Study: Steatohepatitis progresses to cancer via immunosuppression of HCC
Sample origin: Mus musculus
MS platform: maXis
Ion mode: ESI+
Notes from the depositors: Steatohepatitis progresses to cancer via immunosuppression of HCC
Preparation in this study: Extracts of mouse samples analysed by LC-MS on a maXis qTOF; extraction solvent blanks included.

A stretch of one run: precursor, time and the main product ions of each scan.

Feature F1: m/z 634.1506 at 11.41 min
149.1302 20
223.0638 25
224.0651 18
225.0653 30
227.0420 39
299.0509 23
301.0623 34
356.0757 26
357.0658 20
358.0648 22
373.0995 37
374.1037 43
432.0912 22
634.1501 100

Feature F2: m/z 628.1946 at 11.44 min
167.0578 17
223.0660 53
225.0431 30
281.0513 18
285.0094 25
297.0855 11
299.0634 51
355.0726 75
356.0688 15
359.0314 12
360.0333 12
371.1045 100
372.1039 37
445.1165 33

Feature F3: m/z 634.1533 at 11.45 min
223.0690 22
225.0447 24
227.0433 21
285.0173 13
287.0144 17
299.0569 16
301.0736 14
302.0566 14
357.0662 20
373.1015 27
374.0972 33
494.4935 27
617.5500 15
634.1555 100

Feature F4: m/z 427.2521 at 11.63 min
84.0718 10
137.0064 10
164.9740 12
179.0041 20
184.8895 16
194.9951 16
197.0143 13
198.9911 35
214.9917 15
391.7904 13
425.2173 17
425.2878 11
425.3591 13
427.2561 100

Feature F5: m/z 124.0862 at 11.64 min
80.0448 1
115.9631 1
116.9705 3
122.0235 1
124.0865 100

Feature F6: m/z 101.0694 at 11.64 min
91.4256 4
91.4671 3
91.5220 3
91.7014 3
101.0680 100

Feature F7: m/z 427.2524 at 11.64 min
115.9578 13
124.0530 15
180.9840 16
194.9930 14
197.0081 14
210.9874 22
213.0068 14
240.8213 12
247.0574 26
254.1419 12
297.0703 17
315.8157 15
379.2441 14
427.2546 100

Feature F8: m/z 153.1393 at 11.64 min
112.0913 5
153.1375 100

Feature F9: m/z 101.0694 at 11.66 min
99.0017 12
101.0696 100

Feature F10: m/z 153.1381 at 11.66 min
86.0001 8
111.0658 11
137.0840 5
153.1384 100

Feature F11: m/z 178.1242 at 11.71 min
119.0439 14
120.0536 10
130.9957 7
178.1239 100

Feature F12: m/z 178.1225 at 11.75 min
93.0685 6
120.0483 6
135.9231 10
150.0890 6
160.0777 6
178.1205 100

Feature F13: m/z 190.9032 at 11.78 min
117.0680 89
120.0810 100
125.0717 79
158.9844 79
163.0541 86
168.9772 61
175.9178 86
190.9021 46

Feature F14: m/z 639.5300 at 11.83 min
113.0585 3
135.1191 3
191.1470 4
215.1515 4
279.2468 3
300.2882 5
311.2976 3
380.7657 3
442.9081 4
636.4570 3
636.5291 5
637.1796 4
637.5035 8
639.5347 100

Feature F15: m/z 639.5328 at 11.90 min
282.2796 5
309.2750 6
314.3040 6
354.2578 7
380.2182 5
496.4477 10
507.0121 8
619.5278 8
621.4550 6
636.4325 8
636.9247 6
637.1675 5
637.5214 6
639.5317 100

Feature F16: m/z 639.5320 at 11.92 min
83.0834 5
101.0694 5
133.1024 4
189.1122 4
232.9142 4
251.0528 4
414.2153 5
593.0394 4
595.7068 4
623.6140 5
636.4229 5
636.5055 6
637.5013 5
639.5331 100

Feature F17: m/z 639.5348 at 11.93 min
159.1044 7
175.0360 6
266.2485 6
282.2823 11
288.2757 6
308.0911 6
333.2226 6
402.2700 6
636.3895 8
636.5596 7
637.5107 6
637.7883 7
637.9296 6
639.5368 100

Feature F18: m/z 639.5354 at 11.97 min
81.0251 4
98.0959 4
109.0973 3
125.0968 4
184.1277 4
311.2986 6
495.4459 6
504.6653 4
636.4395 4
637.1805 7
637.4380 7
637.4999 5
637.8956 4
639.5344 100

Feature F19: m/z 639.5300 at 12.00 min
135.0012 4
185.8810 3
252.2717 4
268.1403 4
272.2168 3
290.1015 3
341.2623 3
417.3157 3
495.4382 3
578.5911 4
636.4141 4
636.6622 4
637.4381 8
639.5281 100

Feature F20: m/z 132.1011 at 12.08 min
86.0952 85
87.0967 6
97.0087 3
98.0138 2
100.0108 2
107.0107 3
111.0207 4
112.0179 2
120.0241 3
121.9633 4
132.1010 100

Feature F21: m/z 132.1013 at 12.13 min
78.0226 2
86.0950 100
87.1016 3
88.0002 2
101.0107 7
111.0160 5
115.9680 4
121.9655 2
123.9668 2
132.1020 95

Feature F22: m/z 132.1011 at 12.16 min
86.0947 95
87.0970 6
90.0528 3
90.9745 2
100.0132 3
109.0169 4
111.0205 2
120.0196 4
121.9624 2
132.1009 100

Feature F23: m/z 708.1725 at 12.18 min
149.0470 14
184.0757 17
282.0521 12
299.0641 13
313.2715 36
356.0705 21
359.0671 14
373.1028 35
430.0995 16
447.1252 13
537.4897 18
705.5202 22
706.5587 17
708.1707 100

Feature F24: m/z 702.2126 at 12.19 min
223.0637 40
225.0427 40
226.0439 23
285.0102 34
297.0855 33
299.0638 52
355.0675 91
359.0306 26
371.1017 100
372.1018 32
373.0947 31
429.0927 22
445.1215 44
446.1236 22

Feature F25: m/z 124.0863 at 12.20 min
83.0579 3
115.9593 1
124.0860 100

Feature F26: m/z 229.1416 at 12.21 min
163.9653 10
184.8824 9
186.9627 11
186.9863 10
189.1127 11
201.1407 10
211.1250 12
229.1422 100

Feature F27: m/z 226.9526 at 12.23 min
90.9767 60
109.0940 65
117.9821 50
135.1074 56
143.9557 54
161.9681 100
163.9678 60
164.1476 37
184.0231 85
185.0242 38
186.9461 50
186.9859 85
202.9883 37
211.1217 48

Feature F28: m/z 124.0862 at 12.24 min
78.0339 1
115.9631 2
116.9598 1
124.0867 100

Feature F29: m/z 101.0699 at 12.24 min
98.0027 4
101.0692 100

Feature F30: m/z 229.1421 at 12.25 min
135.9888 11
140.1134 10
149.0707 7
163.9685 9
184.8894 7
186.9876 11
189.1130 6
190.1049 10
190.9008 8
201.9701 10
211.0917 7
229.1445 100

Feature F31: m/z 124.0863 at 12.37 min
83.0593 1
124.0860 100

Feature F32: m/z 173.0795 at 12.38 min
130.0595 17
133.9331 10
158.0728 7
169.9540 7
173.0794 100

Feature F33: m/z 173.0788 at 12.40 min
87.0429 9
110.9171 8
130.0590 11
133.9241 5
173.0787 100

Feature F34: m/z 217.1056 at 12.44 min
80.9441 8
134.9260 4
148.9389 6
152.9437 4
172.0961 7
183.0877 8
188.9686 8
200.1276 11
201.1163 7
217.1059 100

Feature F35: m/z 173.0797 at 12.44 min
130.0599 21
131.0639 16
132.0761 8
132.1035 7
133.9308 6
141.9804 4
142.0654 6
154.0120 9
156.1041 7
162.0518 5
173.0770 100

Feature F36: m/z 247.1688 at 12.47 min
80.9450 8
124.0856 100
125.0886 7
135.9676 11
135.9885 6
165.0845 5
165.1088 11
166.1143 5
189.1058 10
217.8891 10
247.1676 72

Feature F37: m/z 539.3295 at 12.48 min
280.2572 8
303.2593 7
365.1659 8
408.9606 8
438.1809 8
485.2729 11
495.3737 9
497.2851 42
498.2859 13
499.2584 13
499.2799 14
537.3500 21
537.5209 9
539.3259 100

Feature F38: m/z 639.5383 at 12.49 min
144.0583 3
186.0760 3
186.8886 4
219.1008 4
282.2793 4
344.9007 4
622.6129 5
636.1996 3
636.4151 4
636.9296 5
637.2122 6
637.3788 4
637.4691 6
639.5342 100

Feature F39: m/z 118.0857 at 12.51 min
115.9535 6
118.0850 100

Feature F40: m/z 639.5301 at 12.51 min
203.1007 4
251.0797 4
279.1838 4
330.2558 3
333.7168 3
467.2373 4
597.5323 4
622.6167 4
636.9609 5
637.1896 4
637.2408 3
637.4309 3
637.5221 7
639.5351 100

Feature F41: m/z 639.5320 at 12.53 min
81.0680 4
123.0376 3
205.1168 5
264.1758 3
275.1100 3
371.1017 3
445.9229 3
471.2280 3
597.5397 3
636.5639 4
636.9337 9
637.1812 10
637.5297 6
639.5329 100

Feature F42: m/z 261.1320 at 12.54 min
80.9274 7
81.0427 10
163.0818 5
210.8866 6
215.8850 7
221.1310 6
239.8908 7
243.8864 6
246.1007 6
246.3109 5
261.1333 100

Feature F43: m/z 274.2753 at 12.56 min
132.9890 9
134.9999 16
140.9712 6
186.1847 10
190.9682 10
206.9614 8
211.1246 7
230.2554 9
258.1613 6
274.2766 100

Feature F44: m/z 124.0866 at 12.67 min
83.0601 1
124.0863 100

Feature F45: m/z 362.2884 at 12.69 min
80.9509 6
106.0636 100
107.9896 3
193.1963 7
234.0835 5
245.1062 9
252.1241 7
264.1906 4
265.2512 4
321.1291 7
326.8134 6
360.1714 3
362.2911 17

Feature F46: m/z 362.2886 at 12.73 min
82.9443 7
106.0434 6
106.0636 100
107.0663 14
108.0714 7
141.9754 5
164.0766 6
182.8925 5
183.0138 7
226.9491 6
299.0752 5
301.0957 5
302.1219 5
338.2354 7

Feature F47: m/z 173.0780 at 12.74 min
126.1263 5
130.0593 15
131.0813 15
173.0784 100

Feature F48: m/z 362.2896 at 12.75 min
79.0525 8
97.1049 9
106.0646 100
109.0986 7
135.0033 9
181.0656 10
184.9853 11
185.8886 6
192.0763 6
210.0866 7
212.1046 8
226.9500 20
236.9159 6
285.9810 8

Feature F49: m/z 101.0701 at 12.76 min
89.9997 3
98.0081 14
101.0697 100

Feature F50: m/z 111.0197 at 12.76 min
88.0017 75
89.0012 25
97.0086 100
98.0063 21
100.0142 42
109.0168 91

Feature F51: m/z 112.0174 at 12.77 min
78.9968 12
79.9952 13
88.0030 72
88.1181 10
89.0013 11
97.0085 100
98.0078 26
100.0139 23
101.0105 35
106.0151 23
107.0112 17
108.0097 12
108.0980 12
109.0176 35

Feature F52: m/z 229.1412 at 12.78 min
119.9696 21
144.9934 6
145.9521 6
148.0864 5
162.0533 6
162.9780 6
182.1210 5
184.8905 6
185.8980 8
186.1835 7
189.1097 7
190.1104 9
229.1404 100

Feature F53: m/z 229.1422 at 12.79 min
119.9751 12
144.1554 7
145.9573 8
163.9690 19
172.0854 6
181.9482 6
184.8914 7
186.9793 7
188.0911 14
190.1009 7
211.1312 13
229.1403 100

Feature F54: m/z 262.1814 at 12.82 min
80.9490 49
121.0640 60
179.1050 44
186.0377 56
196.9749 44
202.1133 44
219.9930 53
221.8652 65
235.8975 58
238.0021 49
243.8832 100
251.9105 58
252.9158 65
260.1861 47

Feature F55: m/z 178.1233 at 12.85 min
95.0594 10
119.0202 9
119.0482 28
123.0979 12
178.1239 100

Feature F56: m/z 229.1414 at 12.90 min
82.9444 5
92.9830 7
119.9749 4
129.9699 4
137.9884 6
142.9916 4
145.9611 7
149.0598 6
149.0718 6
163.9636 12
184.8891 9
189.1135 11
205.9967 6
229.1425 100

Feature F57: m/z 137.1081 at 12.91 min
96.8929 10
125.0104 12
137.1092 100

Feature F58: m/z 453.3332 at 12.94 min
149.0962 5
187.0366 47
203.0255 4
205.0517 3
206.0327 3
226.8929 5
243.8453 3
285.8672 4
310.8798 4
388.7095 4
432.9721 3
451.2630 3
451.3758 6
453.3329 100

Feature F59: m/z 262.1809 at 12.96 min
107.9638 14
119.0816 12
154.9804 13
176.0611 11
189.0614 9
205.1233 14
210.8830 14
217.8875 24
221.1763 12
222.9755 12
235.9267 14
240.8756 18
262.1827 100

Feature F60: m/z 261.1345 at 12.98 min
91.9769 11
116.9731 12
126.9615 13
135.1021 10
138.1067 10
152.0813 8
196.8698 9
202.1307 10
218.0899 11
233.9067 9
237.9989 10
243.8999 15
259.1738 8
261.1377 100

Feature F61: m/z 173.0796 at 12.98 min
130.0561 6
133.9292 8
151.9422 7
173.0794 100

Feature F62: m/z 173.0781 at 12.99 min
126.1463 3
173.0779 100

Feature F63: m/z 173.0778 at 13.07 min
106.9473 6
130.0627 17
133.9251 6
173.0818 100

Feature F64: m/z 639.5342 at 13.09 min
208.7545 6
330.2527 8
383.9383 7
629.0735 8
636.4459 11
636.9071 12
636.9374 9
637.1685 9
637.3834 8
637.4353 24
637.5297 8
637.5849 11
637.6882 11
639.5309 100

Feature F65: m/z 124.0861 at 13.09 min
80.0460 1
83.0565 2
116.9548 1
124.0862 100

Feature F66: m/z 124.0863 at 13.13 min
79.0565 1
124.0859 100

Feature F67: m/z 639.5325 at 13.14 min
82.0712 7
263.2234 7
307.9496 10
311.2826 7
331.7350 11
622.6370 7
636.4427 10
636.9541 13
637.0356 7
637.1849 29
637.4398 28
637.6890 29
637.9484 14
639.5330 100

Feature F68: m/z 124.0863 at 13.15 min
123.0921 12
123.9625 2
124.0144 1
124.0377 12
124.0868 100

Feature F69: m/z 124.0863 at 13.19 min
83.0539 1
84.0513 1
124.0865 100

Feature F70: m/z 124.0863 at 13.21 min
80.0491 1
82.0614 1
83.0589 1
112.9797 1
124.0868 100

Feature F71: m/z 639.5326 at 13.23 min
90.9707 9
123.9311 11
132.1005 8
228.8172 8
273.2091 8
345.7372 7
619.5770 8
636.4585 9
636.5112 9
636.9443 69
637.1929 20
637.4365 33
637.9374 14
639.5385 100

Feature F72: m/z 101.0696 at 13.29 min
97.9995 8
101.0693 100

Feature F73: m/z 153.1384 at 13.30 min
152.1123 13
153.0623 6
153.1025 14
153.1371 100

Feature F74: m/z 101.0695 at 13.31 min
89.0046 6
98.0059 10
101.0688 100

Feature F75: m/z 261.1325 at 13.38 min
82.0270 9
123.1165 9
123.9426 12
188.0715 10
192.1402 11
203.0926 10
217.1368 6
236.2223 12
256.0125 10
261.1337 100

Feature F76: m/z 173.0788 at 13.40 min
151.9388 7
173.0798 100

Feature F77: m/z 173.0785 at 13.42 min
115.9611 6
130.0571 9
133.9326 6
148.9206 8
169.9478 8
173.0781 100

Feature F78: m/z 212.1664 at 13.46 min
80.9352 7
83.0828 4
111.9239 4
127.0301 5
130.0854 83
139.0837 5
151.9863 4
152.0145 4
170.0536 4
170.1866 5
172.0663 5
195.1212 14
196.0507 4
212.1657 100

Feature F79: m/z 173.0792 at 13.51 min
130.0540 8
133.9244 4
146.0826 8
173.0795 100

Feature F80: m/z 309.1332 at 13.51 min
82.9411 9
90.9729 8
136.9913 11
140.0646 11
175.9561 10
179.0666 9
190.0483 13
242.0056 9
242.8467 8
252.8739 7
267.0477 7
274.0870 7
307.1696 10
309.1292 100

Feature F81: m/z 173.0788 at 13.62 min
130.0607 17
157.0690 9
173.0792 100

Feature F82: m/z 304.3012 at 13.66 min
91.0539 8
130.0316 9
166.0981 8
167.9182 14
187.1017 10
212.2419 7
260.1987 8
267.0551 5
302.3058 9
304.3017 100

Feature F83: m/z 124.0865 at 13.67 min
108.0818 1
124.0861 100

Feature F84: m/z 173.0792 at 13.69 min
130.0613 19
131.0818 11
132.1011 12
173.0792 100

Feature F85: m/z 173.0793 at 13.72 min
130.0536 3
133.9273 6
151.9410 7
154.9450 5
156.1128 7
173.0794 100

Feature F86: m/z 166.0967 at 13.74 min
81.0412 8
120.0786 16
121.9694 8
124.0862 24
125.0792 12
150.0296 9
166.0954 100

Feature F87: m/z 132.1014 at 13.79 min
86.0952 87
103.9515 3
112.0166 7
114.0538 5
117.9624 4
120.0232 5
121.9653 11
132.1001 100

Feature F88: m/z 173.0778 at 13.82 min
90.9748 11
131.0784 9
154.1566 10
173.0789 100

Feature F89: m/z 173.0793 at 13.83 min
133.9269 8
151.9375 5
173.0787 100

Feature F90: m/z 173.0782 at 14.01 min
87.0429 7
130.0596 13
151.9390 6
173.0779 100

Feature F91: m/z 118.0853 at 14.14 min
101.0562 8
118.0840 100
